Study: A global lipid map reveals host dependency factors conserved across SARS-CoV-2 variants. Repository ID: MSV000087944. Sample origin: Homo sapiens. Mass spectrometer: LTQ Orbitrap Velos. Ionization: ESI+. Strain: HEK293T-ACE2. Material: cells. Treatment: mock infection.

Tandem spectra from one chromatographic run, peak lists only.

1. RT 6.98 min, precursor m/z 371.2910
high, over 33%: 259.129; 265.256; 309.238; 353.195
mid, 8 to 33%: 128.993; 241.129; 283.319; 297.235; 313.075; 327.287; 329.293; 335.320; 339.249; 362.365

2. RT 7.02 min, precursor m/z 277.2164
high, over 33%: 259.199
mid, 8 to 33%: 121.066; 135.060; 149.090; 211.096; 241.181
low, up to 8%: 107.030; 145.168; 159.163; 161.165; 195.149; 207.256; 231.202; 235.250

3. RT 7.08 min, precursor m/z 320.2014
high, over 33%: 105.072; 197.078; 303.055
mid, 8 to 33%: 121.031
low, up to 8%: 225.087

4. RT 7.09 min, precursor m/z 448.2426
high, over 33%: 348.765; 390.321; 410.322; 430.257; 431.275; 439.834
mid, 8 to 33%: 227.219; 276.049; 325.213; 341.162; 343.235; 386.330; 402.295; 429.336

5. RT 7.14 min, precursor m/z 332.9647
high, over 33%: 166.985; 315.240
mid, 8 to 33%: 135.117; 144.888; 149.005; 185.165; 198.006; 205.007; 212.254; 257.023; 259.174; 273.259; 289.172; 305.206

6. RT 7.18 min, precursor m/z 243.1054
high, over 33%: 93.860; 106.919; 141.981; 168.887; 228.092

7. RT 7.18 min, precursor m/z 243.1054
high, over 33%: 173.155; 181.215; 225.164
mid, 8 to 33%: 145.113; 155.005; 187.194; 201.116; 202.105; 226.207; 236.105
low, up to 8%: 121.041; 125.089; 197.207; 208.260

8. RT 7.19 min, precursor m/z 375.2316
high, over 33%: 209.020; 241.174; 255.198; 337.237
mid, 8 to 33%: 107.067; 122.025; 142.846; 182.230; 199.811; 215.142; 230.020; 235.830; 259.815

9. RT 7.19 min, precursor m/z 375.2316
high, over 33%: 241.141; 254.193; 337.336; 357.152
mid, 8 to 33%: 255.257; 271.289; 276.099; 317.082; 319.024; 329.404; 339.250; 356.237
low, up to 8%: 270.300; 343.148

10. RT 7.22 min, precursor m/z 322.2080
high, over 33%: 105.070; 106.073
mid, 8 to 33%: 107.076; 304.207
low, up to 8%: 93.042; 98.111; 144.856; 174.950; 218.157; 227.134; 244.270; 247.807; 261.128; 293.061

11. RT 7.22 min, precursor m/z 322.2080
high, over 33%: 105.063; 106.066; 198.077; 199.077; 305.128
mid, 8 to 33%: 107.055; 121.020; 122.030; 123.117; 197.110; 304.053
low, up to 8%: 226.200; 227.102

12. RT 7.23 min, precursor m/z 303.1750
high, over 33%: 224.183; 225.099; 257.187; 285.170; 288.154
mid, 8 to 33%: 105.119; 198.117; 261.198; 267.123; 275.328
low, up to 8%: 102.031; 174.163; 271.254; 287.181

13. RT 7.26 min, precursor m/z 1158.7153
high, over 33%: 1141.061; 1141.733
mid, 8 to 33%: 685.393; 913.514; 1123.750
low, up to 8%: 439.256; 457.289; 585.308; 667.437; 813.433; 895.552; 1013.544; 1041.615; 1123.115

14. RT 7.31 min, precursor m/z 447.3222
high, over 33%: 430.268; 431.339; 439.858
mid, 8 to 33%: 167.976; 327.160; 342.322; 355.304; 410.405; 413.363; 416.249
low, up to 8%: 348.299; 350.350; 363.241; 412.383

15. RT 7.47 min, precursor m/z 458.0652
high, over 33%: 289.084; 291.079
mid, 8 to 33%: 207.005; 209.001; 255.096; 290.087
low, up to 8%: 154.069; 191.994; 193.990; 208.008; 272.057; 274.053; 292.087; 314.989

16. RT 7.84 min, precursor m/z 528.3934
high, over 33%: 104.107; 184.074
mid, 8 to 33%: 510.387
low, up to 8%: 154.984; 161.017; 229.972; 291.701; 372.829; 399.022; 413.045; 462.795; 478.858; 506.740; 524.661

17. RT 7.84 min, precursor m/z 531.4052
high, over 33%: 104.107; 184.074; 185.077
mid, 8 to 33%: 105.110; 186.078; 513.396; 531.406
low, up to 8%: 106.111; 348.339

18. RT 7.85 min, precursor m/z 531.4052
high, over 33%: 513.394
mid, 8 to 33%: 184.045; 185.016; 512.413
low, up to 8%: 186.017; 511.422; 514.094

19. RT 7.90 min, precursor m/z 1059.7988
high, over 33%: 104.107; 184.074; 529.401; 530.404; 531.407
mid, 8 to 33%: 105.110; 185.077; 511.390; 512.394
low, up to 8%: 186.079; 258.111; 513.397

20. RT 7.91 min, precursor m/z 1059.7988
high, over 33%: 529.418; 530.392; 531.357
mid, 8 to 33%: 511.386; 512.373; 632.463; 633.493; 634.481
low, up to 8%: 513.382; 528.532; 543.425; 544.432; 545.485

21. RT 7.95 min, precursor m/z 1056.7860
high, over 33%: 104.107; 184.074; 528.394; 529.401
mid, 8 to 33%: 510.383; 511.390
low, up to 8%: 258.110

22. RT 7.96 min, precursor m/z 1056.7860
high, over 33%: 528.413; 529.386
mid, 8 to 33%: 510.329; 511.388; 543.470; 631.459; 632.467
low, up to 8%: 527.496; 542.373

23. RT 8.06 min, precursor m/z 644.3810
high, over 33%: 461.345; 627.303
mid, 8 to 33%: 149.024
low, up to 8%: 626.019

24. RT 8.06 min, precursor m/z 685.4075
high, over 33%: 227.132; 543.469; 570.525
mid, 8 to 33%: 201.220; 232.835; 439.425; 457.141; 458.428; 557.660; 569.661; 610.472; 627.446; 667.481; 668.350

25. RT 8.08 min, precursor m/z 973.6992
high, over 33%: 487.302
mid, 8 to 33%: 346.321; 469.329
low, up to 8%: 426.293

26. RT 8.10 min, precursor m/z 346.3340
high, over 33%: 135.134; 254.273; 272.276; 328.223
mid, 8 to 33%: 83.059; 93.073; 95.124; 96.098; 97.073; 109.097; 111.099; 121.056; 149.097; 163.178

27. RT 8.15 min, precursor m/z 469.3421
high, over 33%: 105.070; 155.011; 315.340; 364.084; 365.087; 469.344
mid, 8 to 33%: 106.073; 272.298; 346.334
low, up to 8%: 156.017; 180.043; 254.287; 391.102; 426.303

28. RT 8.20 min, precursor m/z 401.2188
high, over 33%: 295.169; 341.249
mid, 8 to 33%: 245.177; 263.229; 279.273; 281.180; 313.231; 339.211; 383.253
low, up to 8%: 179.104; 215.107; 234.037; 255.220; 297.204

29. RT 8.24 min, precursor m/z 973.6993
high, over 33%: 487.286
mid, 8 to 33%: 346.213; 469.329
low, up to 8%: 486.353; 488.276; 912.471

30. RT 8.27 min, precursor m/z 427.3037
high, over 33%: 279.086; 297.042; 321.150; 353.190
mid, 8 to 33%: 265.007; 269.189; 283.179; 307.181; 339.044; 367.079; 384.270; 395.249; 409.265
low, up to 8%: 345.176
